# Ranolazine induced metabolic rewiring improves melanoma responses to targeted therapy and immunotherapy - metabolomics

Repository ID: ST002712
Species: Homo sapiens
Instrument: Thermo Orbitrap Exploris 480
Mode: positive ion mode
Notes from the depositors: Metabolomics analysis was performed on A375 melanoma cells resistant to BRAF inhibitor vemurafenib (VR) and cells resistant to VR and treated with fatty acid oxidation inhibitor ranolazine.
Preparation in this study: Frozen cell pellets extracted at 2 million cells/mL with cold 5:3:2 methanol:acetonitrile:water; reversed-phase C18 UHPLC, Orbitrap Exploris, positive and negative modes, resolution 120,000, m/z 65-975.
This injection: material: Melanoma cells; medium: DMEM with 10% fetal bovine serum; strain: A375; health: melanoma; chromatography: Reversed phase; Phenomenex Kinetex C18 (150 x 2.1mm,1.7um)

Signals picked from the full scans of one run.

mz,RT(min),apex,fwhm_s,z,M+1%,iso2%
357.236,1.83,6.5e4,1,-,-,-
211.096,1.83,5.7e4,2,-,-,-
171.065,1.83,4.3e4,4,-,-,-
210.110,1.84,2.8e5,2,-,-,-
309.131,1.84,2.7e5,3,-,-,-
149.023,1.84,2.3e5,4,-,-,-
213.110,1.84,2.0e5,2,-,-,-
188.128,1.84,1.9e5,2,-,-,-
99.014,1.84,1.3e5,5,-,-,-
211.130,1.84,1.2e5,2,-,-,-
159.084,1.84,1.2e5,4,-,-,-
239.089,1.84,1.1e5,3,-,-,-
185.117,1.84,9.1e4,4,-,-,-
291.116,1.84,7.8e4,1,-,-,-
167.034,1.84,6.7e4,3,-,-,-
310.113,1.84,6.2e4,36,-,-,-
251.089,1.84,5.4e4,2,-,-,-
153.127,1.84,4.7e4,70,-,-,-
211.180,1.84,4.6e4,2,-,-,-
217.143,1.84,4.0e4,1,-,-,-
170.118,1.84,4.0e5,2,-,-,-
141.091,1.84,1.7e5,82,-,-,-
273.097,1.84,1.5e5,81,-,-,-
157.013,1.84,1.1e5,81,-,-,-
304.175,1.84,1.1e5,3,-,-,-
125.060,1.84,7.7e4,5,-,-,-
195.100,1.84,4.5e4,4,-,-,-
193.159,1.84,4.1e4,1,-,-,-
213.142,1.84,6.7e5,2,1,10,-
158.118,1.84,6.2e5,80,-,-,-
363.238,1.84,5.4e5,2,1,21,-
361.222,1.84,5.3e5,83,1,22,-
171.099,1.84,3.1e5,2,-,-,-
183.102,1.84,2.7e5,4,-,-,-
113.096,1.84,2.7e5,2,-,-,-
281.095,1.84,2.6e5,1,-,-,-
405.238,1.84,2.5e5,82,-,-,-
173.117,1.84,1.4e5,80,-,-,-
182.190,1.84,1.2e5,1,-,-,-
223.094,1.84,1.2e5,4,-,-,-
102.092,1.84,1.1e5,6,-,-,-
185.081,1.84,1.1e5,12,-,-,-
211.169,1.84,1.0e5,2,-,-,-
365.193,1.84,1.0e5,74,-,-,-
269.172,1.84,9.9e4,1,-,-,-
149.117,1.84,6.7e4,2,-,-,-
225.196,1.84,5.9e4,21,-,-,-
239.125,1.84,5.7e4,3,-,-,-
186.112,1.84,5.4e4,36,-,-,-
311.110,1.84,5.1e4,5,-,-,-
203.091,1.84,4.2e4,1,-,-,-
218.211,1.85,4.7e5,1,-,-,-
385.220,1.85,4.3e5,2,1,20,-
174.185,1.85,3.5e5,2,-,-,-
267.120,1.85,1.4e5,3,-,-,-
331.139,1.85,1.0e5,1,-,-,-
281.136,1.85,9.1e4,5,-,-,-
259.154,1.85,9.1e4,68,-,-,-
291.196,1.85,8.9e4,2,-,-,-
327.217,1.85,7.3e4,2,-,-,-
371.131,1.85,6.6e4,1,-,-,-
237.170,1.85,5.9e4,1,-,-,-
347.204,1.85,5.2e4,1,-,-,-
242.211,1.85,4.6e4,3,-,-,-
136.076,1.85,4.5e4,1,-,-,-
417.212,1.85,3.8e4,6,-,-,-
295.115,1.85,4.4e5,2,-,-,-
290.160,1.85,2.8e5,2,-,-,-
353.157,1.85,2.2e5,2,1,20,-
209.078,1.85,1.3e5,3,-,-,-
348.202,1.85,9.8e4,2,-,-,-
281.175,1.85,7.1e4,1,-,-,-
309.206,1.85,7.0e4,2,-,-,-
331.175,1.85,6.2e4,2,-,-,-
221.154,1.85,5.1e4,2,-,-,-
186.185,1.85,5.0e4,69,-,-,-
246.170,1.85,4.7e4,2,-,-,-
311.089,1.85,4.2e4,2,-,-,-
122.547,1.85,4.1e4,3,-,-,-
245.138,1.86,3.9e5,2,1,14,-
284.295,1.86,3.5e5,83,-,-,-
169.086,1.86,3.1e5,6,-,-,-
345.227,1.86,3.0e5,1,-,-,-
285.131,1.86,2.7e5,2,-,-,-
216.196,1.86,2.1e5,2,-,-,-
257.168,1.86,2.1e5,2,-,-,-
227.128,1.86,1.9e5,2,-,-,-
169.122,1.86,1.9e5,7,-,-,-
73.065,1.86,1.7e5,2,-,-,-
123.117,1.86,1.3e5,2,-,-,-
215.128,1.86,1.3e5,2,-,-,-
283.115,1.86,1.2e5,4,-,-,-
90.008,1.86,1.1e5,2,-,-,-
187.096,1.86,1.0e5,9,-,-,-
204.123,1.86,7.7e4,2,-,-,-
355.173,1.86,7.5e4,5,-,-,-
318.191,1.86,7.3e4,4,-,-,-
279.158,1.86,6.7e4,3,-,-,-
362.254,1.86,6.7e4,2,-,-,-
337.126,1.86,6.5e4,3,-,-,-
287.233,1.86,6.2e4,1,-,-,-
243.123,1.86,6.2e4,6,-,-,-
211.097,1.86,5.0e4,3,-,-,-
107.086,1.86,4.5e4,2,-,-,-
193.083,1.86,3.9e4,1,-,-,-
255.120,1.86,5.3e5,2,1,10,-
448.291,1.86,2.8e5,6,1,22,-
232.191,1.86,2.1e5,2,-,-,-
383.204,1.86,1.2e5,13,-,-,-
253.141,1.86,1.2e5,4,-,-,-
323.146,1.86,1.1e5,10,-,-,-
237.109,1.86,9.2e4,5,-,-,-
253.104,1.86,8.9e4,3,-,-,-
283.227,1.86,8.0e4,3,-,-,-
155.070,1.86,7.7e4,62,-,-,-
355.136,1.86,7.2e4,2,-,-,-
260.149,1.86,6.3e4,2,-,-,-
367.137,1.86,6.1e4,2,-,-,-
345.154,1.86,4.3e4,2,-,-,-
330.163,1.87,1.8e5,79,-,-,-
184.133,1.87,1.5e5,3,-,-,-
411.199,1.87,1.5e5,2,-,-,-
341.157,1.87,1.5e5,3,-,-,-
151.075,1.87,5.8e4,11,-,-,-
155.107,1.87,3.5e5,79,-,-,-
112.519,1.87,1.4e5,3,-,-,-
90.008,1.87,1.4e5,1,-,-,-
202.144,1.87,9.2e4,2,-,-,-
113.528,1.87,7.7e4,4,-,-,-
112.518,1.87,7.5e4,4,-,-,-
182.962,1.87,6.7e4,5,-,-,-
169.134,1.87,6.4e4,74,-,-,-
315.144,1.87,5.4e4,2,-,-,-
403.219,1.87,5.1e4,4,-,-,-
91.007,1.87,4.6e4,2,-,-,-
194.115,1.88,7.7e5,5,1,9,-
109.522,1.88,4.5e5,3,-,-,-
184.986,1.88,4.2e5,3,-,-,-
309.126,1.88,4.1e5,1,-,-,-
100.510,1.88,3.8e5,4,-,-,-
355.064,1.88,2.2e5,2,-,-,-
199.988,1.88,1.8e5,13,-,-,-
158.986,1.88,1.5e5,4,-,-,-
117.960,1.88,1.5e5,3,-,-,-
111.519,1.88,1.4e5,5,-,-,-
265.105,1.88,1.3e5,3,-,-,-
174.957,1.88,1.2e5,4,-,-,-
419.264,1.88,1.0e5,2,-,-,-
112.967,1.88,9.6e4,3,-,-,-
325.126,1.88,8.9e4,4,-,-,-
427.221,1.88,7.1e4,12,-,-,-
149.956,1.88,6.6e4,3,-,-,-
100.011,1.88,5.9e4,11,-,-,-
406.242,1.88,5.1e4,6,-,-,-
381.152,1.88,4.6e4,5,-,-,-
223.988,1.88,6.2e5,5,-,-,-
89.008,1.88,3.1e5,3,-,-,-
139.988,1.88,2.3e5,4,-,-,-
195.993,1.88,2.0e5,11,-,-,-
178.991,1.88,1.2e5,4,-,-,-
207.017,1.88,1.2e5,3,-,-,-
140.996,1.88,8.4e4,4,-,-,-
224.989,1.88,7.6e4,5,-,-,-
469.241,1.88,7.6e4,2,-,-,-
235.095,1.88,6.8e4,6,-,-,-
153.993,1.88,6.2e4,4,-,-,-
339.178,1.88,5.8e4,6,-,-,-
143.959,1.88,5.2e4,2,-,-,-
170.469,1.88,5.2e4,1,-,-,-
258.170,1.88,5.0e4,2,-,-,-
299.183,1.88,4.7e4,4,-,-,-
184.485,1.88,4.5e4,2,-,-,-
354.932,1.88,4.5e4,2,-,-,-
223.180,1.88,4.2e4,2,-,-,-
150.996,1.88,4.0e4,1,-,-,-
156.991,1.89,3.4e5,3,-,-,-
115.964,1.89,3.3e5,4,-,-,-
98.014,1.89,2.5e5,3,-,-,-
200.972,1.89,1.2e5,4,-,-,-
303.058,1.89,1.1e5,4,-,-,-
441.188,1.89,1.0e5,18,-,-,-
141.983,1.89,9.8e4,3,-,-,-
287.146,1.89,9.4e4,2,-,-,-
359.170,1.89,7.2e4,2,-,-,-
100.014,1.89,6.9e4,4,-,-,-
397.183,1.89,6.8e4,9,-,-,-
209.115,1.89,6.5e4,5,-,-,-
101.509,1.89,5.6e4,3,-,-,-
295.212,1.89,5.2e4,1,-,-,-
221.994,1.89,4.9e4,2,-,-,-
399.199,1.89,4.9e4,2,-,-,-
299.148,1.89,4.2e4,1,-,-,-
209.013,1.89,4.0e4,2,-,-,-
251.185,1.89,8.4e5,2,1,14,-
90.507,1.89,7.7e5,4,-,-,-
111.522,1.89,4.5e5,3,-,-,-
131.534,1.89,3.5e5,4,-,-,-
113.017,1.89,3.0e5,3,-,-,-
91.505,1.89,2.5e5,4,-,-,-
186.981,1.89,1.6e5,3,-,-,-
